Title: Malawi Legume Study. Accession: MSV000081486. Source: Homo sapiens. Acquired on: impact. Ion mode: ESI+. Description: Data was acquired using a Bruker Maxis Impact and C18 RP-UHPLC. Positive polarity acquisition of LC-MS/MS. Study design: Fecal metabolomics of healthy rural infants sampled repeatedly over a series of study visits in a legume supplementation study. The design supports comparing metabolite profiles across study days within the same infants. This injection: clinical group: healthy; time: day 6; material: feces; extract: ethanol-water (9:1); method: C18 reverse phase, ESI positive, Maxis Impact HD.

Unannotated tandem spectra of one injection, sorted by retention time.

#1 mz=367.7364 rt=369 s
85.031:12 112.993:19 158.042:22 167.045:14 180.952:13 184.073:42 198.967:13 211.137:16 240.100:20 257.131:12 257.142:15 275.151:79 276.153:15 276.874:26 277.151:100 278.153:14 286.157:32 293.160:28 297.162:22 298.164:16 303.149:22 331.213:31

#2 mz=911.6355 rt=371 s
83.089:5 104.108:14 162.947:5 164.924:4 184.071:11 194.933:4 228.946:6 233.026:6 309.181:4 356.214:6 372.281:4 398.177:5 496.342:6 518.328:5 521.525:6 552.557:5 564.800:4 588.269:5 751.210:5 851.064:4 883.180:4 911.633:100

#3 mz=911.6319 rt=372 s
104.107:9 169.097:4 184.069:11 237.132:6 295.998:6 389.920:6 402.723:7 437.201:9 442.815:4 463.235:5 526.958:6 560.217:5 562.307:4 620.608:4 622.700:5 675.178:5 739.566:5 764.221:5 791.549:5 845.412:5 851.794:5 911.632:100

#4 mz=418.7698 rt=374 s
86.100:8 130.999:8 184.074:11 187.098:8 211.076:8 256.120:9 261.273:10 273.009:9 277.150:10 285.171:10 286.158:9 293.035:8 303.189:10 331.212:11 370.234:9 376.188:7 380.201:8 381.105:8 399.377:7 401.238:8 416.741:8 418.771:100

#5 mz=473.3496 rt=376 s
112.029:21 121.032:3 131.001:4 149.011:2 217.125:10 223.048:11 303.182:8 304.188:2 322.225:100 322.728:41 323.226:9 323.727:2 342.739:3 359.209:4 377.218:2

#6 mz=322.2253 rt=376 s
81.073:3 85.103:5 93.024:3 95.086:4 112.029:42 121.034:17 131.001:10 149.012:18 167.021:8 211.204:5 212.207:3 217.126:79 218.129:7 219.119:3 223.048:21 267.159:3 285.173:10 285.241:4 303.182:36 304.187:5 320.228:6 322.225:100

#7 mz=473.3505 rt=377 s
112.028:17 121.033:4 131.000:2 149.010:4 217.126:13 223.047:9 285.173:3 303.182:8 322.226:100 322.727:44 323.228:9 323.725:2 324.223:3 342.738:4 359.207:4 377.221:3 473.350:3

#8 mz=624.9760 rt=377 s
112.029:5 217.126:11 223.047:4 303.182:4 322.225:26 322.727:10 323.228:2 325.233:100 326.237:11 473.351:12 473.852:8 474.353:3 622.030:14 623.033:2

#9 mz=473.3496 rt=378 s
95.086:2 112.029:22 121.034:4 131.002:3 149.012:4 217.126:11 223.047:9 285.173:3 303.182:9 322.226:100 322.728:37 323.226:11 342.740:3 343.243:3 359.214:4 377.221:5 473.356:3

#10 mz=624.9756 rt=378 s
112.029:5 217.126:11 223.049:3 303.183:3 322.226:35 322.728:14 323.228:4 325.234:100 326.238:12 473.349:23 473.852:14 474.351:4 540.006:3 622.031:47 623.034:7

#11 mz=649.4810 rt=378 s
112.029:12 149.013:5 196.112:24 205.116:9 217.124:15 303.187:16 317.178:7 322.226:47 322.728:9 323.222:8 335.193:12 345.233:9 347.233:100 347.736:53 348.238:9 473.354:12 473.856:9 474.852:6 498.362:57 498.859:26 499.355:8 499.865:6

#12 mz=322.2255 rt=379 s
85.103:4 95.087:4 112.027:30 121.033:10 131.002:8 149.012:14 167.020:8 211.204:5 217.126:59 218.119:5 219.107:3 223.048:15 265.250:3 267.160:3 281.186:3 285.179:4 285.252:4 289.909:3 300.290:2 303.051:3 303.184:28 322.227:100

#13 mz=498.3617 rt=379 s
86.098:4 104.107:32 105.111:3 124.998:8 149.010:2 184.072:100 185.075:6 258.111:5 303.185:2 313.275:5 322.224:3 347.232:13 347.736:4 478.335:3 496.339:94

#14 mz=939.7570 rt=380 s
321.209:11 339.219:42 340.223:8 341.222:3 345.238:8 357.230:47 358.234:10 375.241:20 376.242:3 639.489:100 640.491:44 641.491:10 642.472:2

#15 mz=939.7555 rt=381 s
303.187:3 321.209:12 322.208:4 339.220:93 340.223:15 345.235:6 357.229:81 358.235:18 371.208:2 375.242:44 376.244:3 459.250:2 544.345:3 634.337:3 636.472:2 639.488:100 640.408:3 640.490:41 641.467:71 642.363:3 642.469:26 643.472:3

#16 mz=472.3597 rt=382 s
112.028:2 121.032:2 131.002:3 149.012:4 217.128:13 223.047:5 226.131:3 285.169:3 303.184:12 304.187:3 322.153:2 322.225:100 322.727:36 323.229:14 331.236:4 342.739:6 359.210:3 377.219:5

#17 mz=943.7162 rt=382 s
303.182:4 321.205:18 325.241:10 339.220:68 340.226:7 345.236:5 357.230:68 358.235:8 361.218:4 375.243:41 376.243:10 479.238:3 627.367:4 639.489:37 640.481:7 641.403:9 641.466:100 642.290:4 642.468:33 643.476:12 644.013:4 644.464:5

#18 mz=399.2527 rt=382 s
85.030:44 85.107:6 107.024:4 113.968:4 121.031:4 127.990:3 143.010:3 144.102:4 152.049:3 161.126:3 163.976:3 184.071:3 196.106:3 197.068:4 197.981:3 235.892:5 240.042:3 259.161:4 283.274:4 341.288:4 397.433:5 399.250:100

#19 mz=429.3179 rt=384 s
85.029:15 86.099:4 137.123:4 145.103:5 175.073:4 192.965:4 228.953:4 248.255:4 303.185:26 321.193:6 342.197:4 367.289:5 370.225:5 386.004:6 387.207:18 396.285:5 397.202:5 426.358:15 426.759:5 427.218:6 427.358:27 429.317:100

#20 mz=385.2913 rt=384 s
82.945:7 139.111:6 177.004:5 194.195:5 258.147:5 259.240:5 265.270:5 267.160:10 285.173:15 303.180:21 304.188:11 305.679:7 315.114:5 321.191:6 325.235:21 326.242:5 330.042:5 341.203:6 350.219:10 359.220:11 362.861:5 385.290:100

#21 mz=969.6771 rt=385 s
103.040:7 105.107:7 205.065:7 283.068:8 293.214:7 388.100:7 398.217:7 415.814:7 419.093:9 428.272:7 451.045:8 461.196:11 470.001:10 507.697:7 646.599:7 737.986:7 823.409:7 841.432:7 867.698:9 877.007:10 967.651:7 969.678:100

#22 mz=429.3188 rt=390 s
85.030:20 112.084:6 112.120:6 121.105:6 127.034:7 205.197:10 213.033:6 240.100:5 287.917:6 311.192:6 317.046:5 327.118:6 348.231:5 355.097:7 355.200:7 366.246:5 395.467:6 399.281:7 403.716:10 426.372:23 427.371:26 429.318:100

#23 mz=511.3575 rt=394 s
86.100:6 97.034:3 104.107:32 105.111:5 124.999:7 142.024:27 161.137:4 184.072:100 185.074:5 251.239:5 258.110:11 304.242:4 327.298:13 337.268:6 370.357:7 371.353:7 425.373:4 477.209:4 491.274:4 492.338:4 509.380:6 511.360:33

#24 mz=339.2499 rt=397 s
81.071:4 104.948:3 121.066:5 139.047:3 139.115:4 155.106:3 167.022:3 171.036:3 177.132:4 189.138:4 217.168:3 226.130:4 237.147:3 257.141:4 293.211:6 317.200:5 321.194:4 321.256:4 336.095:3 337.102:72 337.235:5 339.247:100

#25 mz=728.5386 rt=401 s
206.123:3 243.142:5 337.203:8 374.258:42 374.760:22 375.258:7 377.265:100 378.269:15 551.397:15 551.899:10 552.400:3

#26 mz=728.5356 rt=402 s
184.073:5 206.121:5 243.141:7 337.203:6 374.257:39 374.758:19 375.259:7 377.217:4 377.265:100 378.269:18 551.398:14 551.897:10 552.405:4

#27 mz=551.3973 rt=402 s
95.087:4 104.106:3 131.002:4 134.995:3 149.004:3 167.025:4 177.107:3 197.120:7 206.124:9 243.142:6 283.177:3 319.188:6 327.197:3 337.205:22 353.219:4 371.218:5 374.257:100 374.758:38 375.261:20 376.257:4 386.172:3 548.384:3

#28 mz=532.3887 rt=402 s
81.071:4 123.112:4 200.953:4 224.139:5 243.141:4 250.103:5 324.146:5 330.147:4 353.253:4 355.206:3 355.704:4 355.751:12 356.752:3 367.252:4 374.257:10 386.259:6 417.284:3 442.795:4 497.443:4 500.391:5 529.372:3 532.390:100

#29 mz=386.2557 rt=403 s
95.088:5 122.031:7 123.042:6 131.001:8 141.130:8 149.008:5 151.141:5 161.135:7 181.095:9 183.099:6 184.084:6 197.118:10 209.120:38 218.118:10 245.233:6 275.201:6 304.200:5 343.178:8 348.189:7 362.192:6 384.261:6 386.258:100

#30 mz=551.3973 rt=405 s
109.101:3 131.002:5 147.115:3 149.013:7 197.118:10 206.124:12 243.146:3 244.146:3 319.187:4 320.202:3 337.206:31 337.272:2 338.210:3 355.214:7 364.274:3 371.172:2 374.257:100 374.716:3 374.761:42 375.265:10 375.765:4 394.764:4

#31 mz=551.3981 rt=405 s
95.088:2 109.102:2 112.030:3 131.001:6 197.118:4 206.123:8 243.146:2 246.239:2 319.193:7 320.195:2 337.203:19 355.221:3 374.258:100 374.760:39 375.214:2 375.262:9 375.779:2 376.265:4 393.227:3 394.779:3 395.263:2 551.392:4

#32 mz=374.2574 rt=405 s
81.072:6 95.086:4 112.028:3 131.001:4 133.098:4 137.134:4 149.011:11 167.023:6 171.029:3 197.117:7 223.047:2 243.140:9 263.239:8 319.197:7 320.196:3 337.206:26 337.271:6 338.207:3 348.022:3 355.213:13 372.314:6 374.259:100

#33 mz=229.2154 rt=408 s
83.090:10 85.104:36 89.045:6 89.061:11 97.102:5 103.077:36 135.104:10 153.120:6 161.083:6 164.131:4 185.032:6 200.967:7 204.076:12 214.150:9 229.214:100

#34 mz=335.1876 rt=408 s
110.017:21 131.000:20 151.092:16 161.131:19 164.990:52 171.019:21 173.024:22 183.086:16 185.009:30 189.001:21 199.000:19 200.077:21 201.023:21 203.004:30 206.127:16 227.052:27 231.092:24 272.195:17 279.196:19 311.206:20 331.146:24 333.146:100

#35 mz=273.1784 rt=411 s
81.071:2 86.105:3 98.100:3 103.078:4 109.106:3 112.894:3 123.116:3 139.110:4 168.142:3 211.205:3 213.225:4 229.216:2 230.215:4 231.226:13 245.038:4 250.240:2 251.043:3 259.123:2 271.321:7 273.179:100

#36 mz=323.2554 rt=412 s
83.090:10 111.115:6 176.025:5 184.052:6 245.065:6 248.135:6 250.111:7 279.196:5 281.856:5 285.162:6 293.133:7 295.120:7 299.143:6 299.899:9 305.205:6 317.160:6 319.153:5 321.235:20 323.251:100

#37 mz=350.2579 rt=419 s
81.071:8 85.104:7 112.029:34 121.032:8 131.003:12 136.126:3 163.000:2 167.018:4 203.125:3 223.047:14 227.044:3 231.142:33 232.140:5 239.246:4 267.785:3 303.182:4 313.202:6 313.270:4 313.975:3 331.215:23 332.219:7 350.258:100

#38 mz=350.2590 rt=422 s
83.086:3 85.105:4 95.087:5 109.101:3 112.030:7 121.034:4 131.003:4 149.015:6 167.022:4 223.047:9 231.142:15 239.236:12 240.236:6 295.194:4 313.206:14 313.273:8 314.272:6 331.216:20 332.214:3 332.285:3 333.219:3 350.258:100

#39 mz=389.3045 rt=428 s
83.084:7 93.072:7 95.087:11 118.076:7 133.102:6 134.108:6 147.116:7 149.022:6 175.147:10 179.144:7 204.134:12 297.253:9 321.233:6 341.241:8 344.196:12 349.188:7 353.270:8 361.204:17 375.875:9 389.303:100

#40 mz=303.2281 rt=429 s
83.053:8 101.059:4 104.107:6 105.072:7 107.082:5 121.103:11 165.072:6 167.044:5 185.131:6 193.117:6 217.166:4 221.152:5 223.133:6 237.183:5 241.117:5 252.017:6 259.205:6 285.239:8 301.197:5 303.227:100

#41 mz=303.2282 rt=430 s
127.076:2 138.133:2 151.147:3 185.156:3 207.166:4 209.035:4 283.172:4 284.291:2 285.226:3 287.236:2 287.863:3 296.134:3 300.907:2 303.227:100

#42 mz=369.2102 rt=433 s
85.016:33 109.111:67 119.071:25 128.062:44 148.086:31 184.071:100 188.028:31 189.155:44 190.161:33 245.936:34 267.236:55 303.169:31 309.268:39 310.318:25 311.123:36 323.147:30 331.266:41 340.667:53 359.272:42 367.300:31

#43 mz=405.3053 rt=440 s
80.948:50 125.002:50 155.013:100 167.026:35 173.098:56 184.083:37 216.978:35 228.991:38 258.164:37 296.017:40 309.140:40 336.179:50 337.089:62 337.202:46 346.189:40 355.286:50 361.146:38 363.242:42 389.035:35 395.788:79 397.444:38 398.803:54

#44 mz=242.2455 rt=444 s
84.078:6 85.101:5 86.106:7 105.068:4 156.890:6 188.109:4 189.999:5 190.978:5 199.091:5 219.018:6 224.237:5 242.244:100

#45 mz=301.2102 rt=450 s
84.090:4 85.105:6 109.087:6 136.127:9 138.110:5 182.160:6 189.074:6 219.212:5 230.874:7 232.103:6 239.238:9 240.238:27 241.241:6 257.247:11 258.250:33 259.253:12 268.836:6 276.260:16 277.255:6 282.284:10 286.980:5 301.212:100

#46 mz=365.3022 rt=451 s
147.118:3 159.952:7 168.060:3 192.985:3 206.199:3 235.168:4 323.250:4 338.326:3 363.200:4 363.299:6 365.301:100

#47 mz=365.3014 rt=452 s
81.074:2 107.062:2 184.075:8 218.866:2 254.109:1 264.268:1 269.122:2 309.203:2 362.318:2 363.251:2 363.291:4 365.303:100

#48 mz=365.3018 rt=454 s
80.952:3 102.101:5 107.891:5 149.025:3 184.072:4 193.083:3 230.788:5 264.276:4 267.248:3 318.138:3 339.215:4 363.168:3 363.286:4 365.303:100

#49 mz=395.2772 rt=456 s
85.030:3 86.098:2 132.100:2 149.023:3 155.007:3 264.278:2 327.233:10 351.207:3 353.279:5 354.400:2 369.194:2 370.133:3 393.200:5 393.246:2 393.267:2 393.288:3 395.275:100

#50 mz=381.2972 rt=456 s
107.998:3 131.000:2 151.145:2 184.072:3 185.010:5 189.003:9 190.051:3 202.019:2 203.021:6 269.066:2 337.141:3 338.277:3 338.340:10 339.173:8 340.172:3 340.860:3 341.180:7 357.192:12 358.204:6 375.214:2 379.286:6 381.296:100

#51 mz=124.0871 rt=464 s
116.972:6 124.088:100

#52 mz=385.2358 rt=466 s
80.950:10 109.103:11 111.119:7 135.123:9 156.976:6 165.148:9 253.140:7 262.218:7 266.250:7 275.271:8 293.263:6 293.288:10 294.296:15 333.302:7 338.337:11 347.084:8 366.372:7 367.330:7 368.334:9 383.283:13 383.334:6 385.237:100

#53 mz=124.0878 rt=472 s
84.080:4 95.014:4 107.062:5 115.964:4 116.971:5 124.088:100

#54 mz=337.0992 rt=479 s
179.182:9 198.859:6 215.040:5 216.893:9 218.864:4 274.955:3 279.114:5 321.327:3 337.103:100

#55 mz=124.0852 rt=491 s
79.040:3 124.087:100

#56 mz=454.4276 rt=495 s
85.103:10 138.129:12 162.909:10 166.123:32 184.134:83 225.165:12 252.012:10 270.263:14 270.319:54 271.318:9 284.813:13 285.243:10 320.854:14 408.419:14 409.415:13 413.263:11 436.415:100 437.413:26 439.424:18 451.376:17 452.384:16 454.434:96

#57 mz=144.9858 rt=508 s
100.112:5 121.966:100 123.961:12 131.963:7 132.966:3 144.982:25

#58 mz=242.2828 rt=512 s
85.103:11 126.066:5 184.887:9 199.088:5 224.195:5 226.246:3 231.862:4 233.921:4 242.281:100

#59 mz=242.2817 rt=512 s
85.102:11 98.059:4 116.956:3 192.871:3 210.866:3 228.893:3 242.281:100

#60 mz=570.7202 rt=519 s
81.030:13 99.085:13 118.977:10 120.965:12 135.118:11 165.171:11 167.003:11 175.094:10 184.887:21 282.249:12 289.175:9 292.320:11 300.287:11 312.326:12 331.204:10 337.103:19 361.315:11 364.831:10 377.158:11 403.950:10 568.557:13 570.715:100

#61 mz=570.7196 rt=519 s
117.091:4 170.091:5 184.884:8 200.950:10 226.944:6 262.930:5 280.263:7 282.293:7 284.288:5 284.976:4 302.207:6 325.322:6 356.977:5 366.859:5 378.850:6 402.725:7 412.195:5 431.831:5 480.791:5 568.513:9 568.568:21 570.722:100

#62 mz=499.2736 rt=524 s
101.074:10 129.988:9 158.958:8 160.913:7 162.906:23 184.066:8 184.899:8 219.034:9 226.949:25 231.013:17 256.206:11 282.817:8 284.812:57 285.815:20 286.150:9 302.833:18 312.851:12 320.864:9 496.336:12 497.285:8 497.373:10 499.276:100

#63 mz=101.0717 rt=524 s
78.796:5 83.088:6 101.072:100
